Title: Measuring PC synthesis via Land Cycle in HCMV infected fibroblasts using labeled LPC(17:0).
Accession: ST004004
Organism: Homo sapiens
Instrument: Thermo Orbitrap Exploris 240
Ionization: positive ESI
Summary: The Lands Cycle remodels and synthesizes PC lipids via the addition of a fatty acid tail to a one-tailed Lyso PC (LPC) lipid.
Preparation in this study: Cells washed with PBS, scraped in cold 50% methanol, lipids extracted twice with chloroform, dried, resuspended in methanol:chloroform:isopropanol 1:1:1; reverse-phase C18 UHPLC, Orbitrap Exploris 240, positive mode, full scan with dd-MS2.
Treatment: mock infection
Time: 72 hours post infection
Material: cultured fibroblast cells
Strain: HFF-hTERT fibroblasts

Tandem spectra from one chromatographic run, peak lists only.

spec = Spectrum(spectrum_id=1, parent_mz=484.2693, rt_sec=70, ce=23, mz_array=[484.2760, 52.0613, 73.0789, 141.9067, 79.1078], intensity_array=[999, 310, 276, 266, 256])

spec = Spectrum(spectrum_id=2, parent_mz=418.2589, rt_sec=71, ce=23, mz_array=[228.9646, 52.9539, 55.9747, 313.3349, 326.7073, 277.7735, 192.2180, 158.0062], intensity_array=[999, 882, 806, 728, 699, 680, 676, 664])

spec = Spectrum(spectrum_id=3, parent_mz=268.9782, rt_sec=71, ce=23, mz_array=[228.9622, 236.0677, 81.9087, 110.1420, 115.0295, 77.0881, 62.0433, 203.1909], intensity_array=[999, 308, 293, 282, 262, 256, 253, 247])

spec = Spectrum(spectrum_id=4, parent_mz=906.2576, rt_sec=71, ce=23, mz_array=[429.0887, 355.0710, 314.8212, 795.0322, 221.0844, 131.8733, 152.8033, 137.1733], intensity_array=[999, 601, 380, 378, 368, 362, 340, 337])

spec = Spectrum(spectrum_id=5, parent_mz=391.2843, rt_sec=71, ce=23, mz_array=[189.0445, 120.9947, 55.0688, 321.0986, 164.0377, 183.1601, 356.7883, 269.1311, 62.0905, 345.9255], intensity_array=[999, 972, 881, 878, 841, 826, 819, 815, 799, 766])

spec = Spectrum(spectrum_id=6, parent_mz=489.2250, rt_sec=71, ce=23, mz_array=[489.2247, 228.9697, 234.8826, 456.0753, 87.0625], intensity_array=[999, 97, 61, 56, 54])

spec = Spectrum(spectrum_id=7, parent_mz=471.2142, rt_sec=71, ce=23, mz_array=[471.2143, 228.9635, 179.8745, 208.7646, 443.8036, 52.0363, 169.8836, 113.9908], intensity_array=[999, 193, 146, 143, 143, 139, 138, 119])

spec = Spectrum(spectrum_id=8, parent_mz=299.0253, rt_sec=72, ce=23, mz_array=[225.1272, 202.0890, 232.1650, 219.0621, 104.0295], intensity_array=[999, 867, 550, 509, 469])

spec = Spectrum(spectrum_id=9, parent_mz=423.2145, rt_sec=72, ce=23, mz_array=[423.2132, 228.9671, 387.0374, 226.1833, 291.2909, 211.1815, 292.9129], intensity_array=[999, 117, 61, 56, 54, 53, 51])

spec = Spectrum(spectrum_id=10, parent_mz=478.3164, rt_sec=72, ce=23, mz_array=[126.8745, 317.8808, 60.0178, 82.0453, 212.7561, 153.1806, 176.0644, 233.1232], intensity_array=[999, 972, 951, 930, 904, 895, 882, 822])

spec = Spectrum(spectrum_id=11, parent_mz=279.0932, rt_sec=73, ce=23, mz_array=[279.0933, 228.9628, 88.9782, 102.0464, 262.8605, 149.0229, 57.9644], intensity_array=[999, 95, 69, 62, 57, 57, 53])

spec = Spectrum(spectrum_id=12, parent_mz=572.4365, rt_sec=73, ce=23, mz_array=[202.0890, 471.4107, 448.1413, 459.5052, 257.1405, 461.9777, 258.9532, 377.8960, 265.0791], intensity_array=[999, 664, 592, 587, 576, 568, 563, 544, 542])

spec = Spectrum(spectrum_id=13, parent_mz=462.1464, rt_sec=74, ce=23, mz_array=[228.9688, 201.0430, 274.0867, 177.9600], intensity_array=[999, 668, 615, 579])

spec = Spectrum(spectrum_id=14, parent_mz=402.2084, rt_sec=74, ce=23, mz_array=[228.9657, 260.3242, 391.1258, 273.1347, 220.2709, 110.0919, 98.9857, 162.0740], intensity_array=[999, 824, 782, 682, 651, 616, 610, 599])

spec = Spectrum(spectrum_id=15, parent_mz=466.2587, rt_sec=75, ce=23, mz_array=[228.9618, 355.0665, 321.0865, 334.8871, 52.0259], intensity_array=[999, 862, 770, 727, 714])

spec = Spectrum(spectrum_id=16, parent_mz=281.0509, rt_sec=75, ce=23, mz_array=[281.0514, 202.0891, 228.9625, 266.1006, 159.0561], intensity_array=[999, 573, 403, 291, 278])

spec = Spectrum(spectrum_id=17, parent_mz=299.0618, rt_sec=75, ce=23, mz_array=[282.9958, 195.2520, 121.0906], intensity_array=[999, 997, 846])

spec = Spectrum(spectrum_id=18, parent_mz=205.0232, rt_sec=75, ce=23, mz_array=[205.0231, 88.9784, 56.9940], intensity_array=[999, 160, 106])

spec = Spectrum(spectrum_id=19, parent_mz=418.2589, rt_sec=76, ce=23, mz_array=[202.0660, 155.1853, 228.9673, 132.8666, 152.9716, 377.7014, 152.9637, 141.8548], intensity_array=[999, 903, 827, 792, 754, 739, 731, 719])

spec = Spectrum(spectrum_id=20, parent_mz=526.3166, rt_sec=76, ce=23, mz_array=[523.7618, 90.0244, 231.9201, 519.5961, 218.1667, 111.1366, 76.8995], intensity_array=[999, 966, 940, 883, 875, 848, 736])

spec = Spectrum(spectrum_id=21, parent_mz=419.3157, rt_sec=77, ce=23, mz_array=[202.0775, 110.0448, 167.2462, 135.5244, 72.1150], intensity_array=[999, 180, 177, 174, 169])

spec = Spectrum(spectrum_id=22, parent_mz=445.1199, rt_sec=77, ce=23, mz_array=[228.9700, 202.0786, 359.0297, 252.7023, 70.8256, 118.4594, 51.8195, 67.4149, 53.5515, 80.3662], intensity_array=[999, 602, 250, 185, 173, 168, 166, 153, 144, 142])

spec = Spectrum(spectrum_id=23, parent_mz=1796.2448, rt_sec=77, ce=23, mz_array=[202.0781, 228.9593, 228.9746, 1757.0598, 512.4995, 907.8775, 823.8158, 165.7092, 1007.1288, 853.9691, 623.7928, 737.2632, 269.2059], intensity_array=[999, 871, 427, 296, 243, 239, 238, 222, 221, 220, 214, 203, 189])

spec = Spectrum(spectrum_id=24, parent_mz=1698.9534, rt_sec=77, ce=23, mz_array=[202.0783, 228.2325, 1120.4879, 850.8176, 446.8102, 228.9646, 311.8507, 219.1456, 336.5608, 435.2521, 238.0074], intensity_array=[999, 202, 193, 186, 183, 176, 175, 174, 172, 170, 153])

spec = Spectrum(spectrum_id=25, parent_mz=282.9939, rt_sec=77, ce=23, mz_array=[202.0776, 282.9950, 125.8725, 133.8802, 266.2155, 280.8452, 105.1251], intensity_array=[999, 190, 154, 150, 135, 129, 126])

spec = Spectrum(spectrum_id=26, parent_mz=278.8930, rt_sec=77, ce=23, mz_array=[202.0779, 273.2569, 94.9012, 228.9637, 53.9573, 100.8956], intensity_array=[999, 225, 223, 222, 186, 180])

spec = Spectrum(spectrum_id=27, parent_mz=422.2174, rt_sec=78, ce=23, mz_array=[202.0778, 228.9662, 50.3540, 200.1347, 76.6277, 266.3670, 52.0948, 115.7655, 104.6381, 179.6110, 235.6460, 50.6259], intensity_array=[999, 376, 196, 180, 158, 155, 154, 153, 153, 145, 143, 143])

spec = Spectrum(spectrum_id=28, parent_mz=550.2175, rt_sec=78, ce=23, mz_array=[202.0780, 166.6955, 448.7551, 140.8653, 72.4424, 362.4730, 65.5690], intensity_array=[999, 185, 177, 168, 167, 159, 146])

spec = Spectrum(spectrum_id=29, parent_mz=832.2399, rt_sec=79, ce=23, mz_array=[355.0699, 202.0782, 299.0614, 239.0959, 221.0848, 281.0523, 415.0381, 203.0820, 228.9609, 429.0885, 120.1371, 518.4604, 193.8330, 414.9135, 253.2266, 343.0665], intensity_array=[999, 507, 299, 210, 193, 140, 138, 134, 126, 104, 96, 92, 90, 89, 84, 79])

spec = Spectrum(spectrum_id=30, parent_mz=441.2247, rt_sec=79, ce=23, mz_array=[441.2249, 202.0778, 395.0724, 241.3051, 83.0478], intensity_array=[999, 188, 37, 35, 31])

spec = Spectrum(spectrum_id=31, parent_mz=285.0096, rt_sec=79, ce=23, mz_array=[202.0780, 228.9665, 69.0310, 67.0812, 177.8563, 158.8669], intensity_array=[999, 384, 164, 162, 159, 149])

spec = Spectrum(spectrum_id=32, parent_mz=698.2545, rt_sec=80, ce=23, mz_array=[202.0659, 239.0947, 370.3912, 88.9781, 90.8974, 115.9302, 474.0467, 208.0184, 357.9244, 102.9025, 242.8474], intensity_array=[999, 628, 434, 423, 420, 406, 406, 392, 369, 352, 334])

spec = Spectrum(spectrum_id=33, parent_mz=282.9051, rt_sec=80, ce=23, mz_array=[195.0969, 57.9759, 161.1845, 178.8113, 170.8590], intensity_array=[999, 931, 865, 798, 790])

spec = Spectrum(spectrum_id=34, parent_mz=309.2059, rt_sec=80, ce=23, mz_array=[286.0956, 149.1867, 120.9814, 230.9321, 210.8115, 80.9682, 268.7023], intensity_array=[999, 940, 928, 876, 828, 787, 767])

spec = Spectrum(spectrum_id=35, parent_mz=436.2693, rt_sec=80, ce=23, mz_array=[228.9604, 65.9836, 115.0642, 113.9312, 52.9992], intensity_array=[999, 823, 761, 732, 679])

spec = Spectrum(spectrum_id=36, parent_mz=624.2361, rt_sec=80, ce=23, mz_array=[202.0657, 88.9782, 142.0773, 156.8040, 214.8179, 67.0555, 320.0365, 275.3087, 226.2279], intensity_array=[999, 660, 527, 481, 479, 475, 463, 453, 450])

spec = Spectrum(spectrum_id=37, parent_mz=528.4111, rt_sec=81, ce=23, mz_array=[228.9605, 517.1855, 272.1534, 116.0402, 456.7638, 63.9744, 154.9671, 65.9258, 57.9980, 159.0583], intensity_array=[999, 478, 450, 442, 441, 437, 412, 409, 404, 358])

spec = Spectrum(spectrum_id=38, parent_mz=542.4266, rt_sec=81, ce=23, mz_array=[228.9618, 88.9782, 281.7511, 213.9171, 472.3065, 249.1476, 352.8894, 336.9711, 280.0888, 116.9311, 69.0257, 156.0233, 186.1818], intensity_array=[999, 862, 791, 731, 710, 708, 697, 688, 673, 656, 651, 643, 640])

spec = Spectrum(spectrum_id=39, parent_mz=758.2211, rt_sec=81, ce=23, mz_array=[299.0615, 429.0885, 503.1081, 355.0700, 359.0287, 281.0508, 415.0357, 221.0844, 239.0955, 341.0181, 225.0435, 295.1030, 149.0451, 228.9704, 167.0557, 228.9581, 438.4787, 149.1316, 362.2852, 338.0618, 594.1748, 598.0102], intensity_array=[999, 717, 622, 466, 406, 339, 320, 212, 169, 140, 111, 105, 100, 91, 77, 72, 59, 57, 57, 56, 54, 53])

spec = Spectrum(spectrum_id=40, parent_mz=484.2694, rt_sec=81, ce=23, mz_array=[484.2755, 228.9655, 87.0585, 261.7582, 279.8976, 123.8745], intensity_array=[999, 516, 244, 229, 223, 218])

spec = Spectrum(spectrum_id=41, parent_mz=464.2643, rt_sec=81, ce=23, mz_array=[156.8769, 446.3577, 192.8343, 228.9631, 60.9927, 314.9749, 140.0994], intensity_array=[999, 955, 948, 904, 882, 823, 779])

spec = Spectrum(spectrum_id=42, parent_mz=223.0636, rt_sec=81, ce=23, mz_array=[223.0634, 202.0656], intensity_array=[999, 390])

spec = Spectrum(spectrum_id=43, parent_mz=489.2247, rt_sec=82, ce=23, mz_array=[489.2254, 228.9678, 139.8212, 319.7441, 299.6877, 358.3851, 117.9301], intensity_array=[999, 64, 61, 59, 58, 58, 57])

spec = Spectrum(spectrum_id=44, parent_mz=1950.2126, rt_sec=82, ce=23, mz_array=[228.9651, 1521.5516, 719.3115, 1439.6174, 419.6015, 287.5814, 151.8241, 333.6551, 1292.0051], intensity_array=[999, 970, 941, 930, 914, 816, 795, 763, 734])

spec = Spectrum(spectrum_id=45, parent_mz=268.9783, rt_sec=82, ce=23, mz_array=[101.7679, 112.4874, 55.9942, 103.7148, 66.3601, 118.6073, 70.4192], intensity_array=[999, 972, 926, 863, 860, 811, 786])

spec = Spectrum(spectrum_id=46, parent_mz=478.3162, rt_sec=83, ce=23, mz_array=[235.1215, 122.0104, 454.0919, 157.1023, 104.8819, 159.1208], intensity_array=[999, 928, 884, 856, 855, 843])

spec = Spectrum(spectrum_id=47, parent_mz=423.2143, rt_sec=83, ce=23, mz_array=[423.2138, 228.9707, 116.0391, 412.9864], intensity_array=[999, 79, 62, 48])

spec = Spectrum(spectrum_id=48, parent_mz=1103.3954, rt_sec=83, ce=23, mz_array=[414.2841, 945.5151, 624.6404, 779.1900, 223.1172], intensity_array=[999, 920, 897, 864, 754])

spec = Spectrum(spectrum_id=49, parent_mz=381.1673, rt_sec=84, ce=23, mz_array=[381.1672, 228.9655, 314.8720, 121.9982], intensity_array=[999, 86, 44, 39])

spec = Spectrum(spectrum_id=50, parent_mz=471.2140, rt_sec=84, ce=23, mz_array=[471.2136, 132.8725, 184.7955, 61.9613], intensity_array=[999, 109, 108, 98])

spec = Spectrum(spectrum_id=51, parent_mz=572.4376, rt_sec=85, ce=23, mz_array=[459.3951, 211.0175, 118.1333, 121.0653, 102.1297], intensity_array=[999, 936, 807, 805, 786])

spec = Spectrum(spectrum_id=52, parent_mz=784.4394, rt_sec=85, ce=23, mz_array=[432.6934, 550.6073, 434.6902, 490.6527, 548.6112, 430.6961, 374.7351, 608.5669, 552.6063, 256.8208, 316.7763, 372.7380, 314.7797, 488.6566, 258.8183, 228.9598, 198.8626, 610.5709, 436.6879, 202.0889, 668.5219, 228.9729], intensity_array=[999, 691, 664, 564, 437, 434, 325, 299, 245, 234, 202, 166, 145, 141, 129, 101, 92, 92, 89, 85, 85, 81])

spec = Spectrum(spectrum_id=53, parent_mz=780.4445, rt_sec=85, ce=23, mz_array=[430.6967, 488.6552, 546.6141, 548.6107, 490.6522, 432.6940, 428.6999, 606.5693, 372.7379, 256.8204, 314.7796, 604.5744, 374.7357, 254.8244, 486.6570, 370.7411, 312.7830, 664.5296, 228.9741, 544.6182, 228.9595, 202.0889], intensity_array=[999, 635, 561, 542, 483, 448, 336, 335, 295, 249, 197, 181, 151, 148, 135, 124, 108, 102, 72, 69, 68, 65])

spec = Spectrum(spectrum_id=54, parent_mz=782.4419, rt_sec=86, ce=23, mz_array=[432.6933, 430.6960, 490.6515, 548.6102, 550.6075, 488.6546, 606.5686, 372.7387, 546.6138, 434.6900, 608.5635, 374.7356, 314.7790, 254.8236, 256.8206, 428.6997, 666.5245, 316.7772, 258.8180, 604.5706, 198.8625, 664.5294], intensity_array=[999, 785, 773, 718, 468, 459, 352, 310, 308, 267, 265, 245, 221, 193, 179, 130, 125, 91, 79, 75, 73, 73])

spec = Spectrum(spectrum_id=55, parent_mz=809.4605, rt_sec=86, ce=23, mz_array=[490.6518, 432.6929, 575.6276, 372.7377, 550.6067, 459.7126, 457.7163, 488.6559, 492.6510, 517.6710, 256.8216, 430.6961, 548.6097, 608.5661, 374.7357, 254.8243, 606.5696, 399.7566, 202.0888, 515.6752, 283.8396, 314.7802], intensity_array=[999, 654, 476, 459, 432, 422, 381, 372, 363, 345, 331, 329, 323, 322, 307, 263, 215, 207, 189, 168, 165, 152])

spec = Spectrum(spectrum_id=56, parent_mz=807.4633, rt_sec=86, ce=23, mz_array=[490.6521, 488.6552, 430.6967, 457.7152, 372.7383, 548.6127, 432.6946, 606.5717, 228.9632, 573.6331, 486.6580, 546.6126, 459.7137, 515.6744, 575.6296, 397.7606, 455.7196, 517.6711, 256.8215, 604.5773, 254.8240, 428.6998], intensity_array=[999, 953, 912, 684, 596, 568, 517, 395, 392, 361, 345, 344, 343, 335, 275, 272, 269, 267, 258, 255, 252, 209])

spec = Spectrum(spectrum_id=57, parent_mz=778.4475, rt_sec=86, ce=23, mz_array=[430.6961, 488.6543, 428.6996, 546.6137, 486.6590, 604.5724, 544.6177, 370.7403, 254.8229, 372.7373, 228.9679, 312.7830, 662.5309, 196.8657, 256.8220, 602.5733, 587.2166, 459.7115, 171.8421, 140.9937, 541.3920, 114.9229], intensity_array=[999, 911, 871, 828, 451, 383, 343, 312, 288, 255, 183, 155, 120, 119, 102, 97, 62, 62, 58, 57, 55, 52])

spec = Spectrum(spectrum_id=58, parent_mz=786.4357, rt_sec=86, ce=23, mz_array=[434.6905, 432.6935, 552.6046, 550.6069, 436.6887, 610.5632, 554.6017, 490.6528, 374.7358, 548.6107, 376.7336, 430.6978, 256.8208, 258.8180, 314.7794, 668.5213, 612.5594, 316.7761, 318.7740, 372.7391, 608.5677, 102.8686], intensity_array=[999, 816, 683, 582, 439, 312, 312, 305, 281, 259, 224, 219, 215, 190, 165, 147, 146, 140, 131, 126, 87, 70])

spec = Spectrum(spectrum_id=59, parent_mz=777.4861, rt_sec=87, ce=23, mz_array=[488.6565, 228.9621, 430.6955, 546.6154, 372.7390, 370.7412, 532.9744, 428.7016, 125.0380, 91.1294, 371.9419, 239.8989, 368.0066, 91.8689, 480.7182, 139.1417], intensity_array=[999, 846, 807, 513, 477, 455, 410, 374, 370, 369, 368, 365, 364, 361, 357, 321])

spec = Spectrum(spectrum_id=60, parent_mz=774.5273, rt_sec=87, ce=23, mz_array=[228.9714, 228.9584, 455.7192, 430.6965, 372.7378, 211.7724, 399.7547, 535.4142, 373.9320, 401.4198], intensity_array=[999, 740, 694, 573, 492, 443, 434, 417, 402, 391])
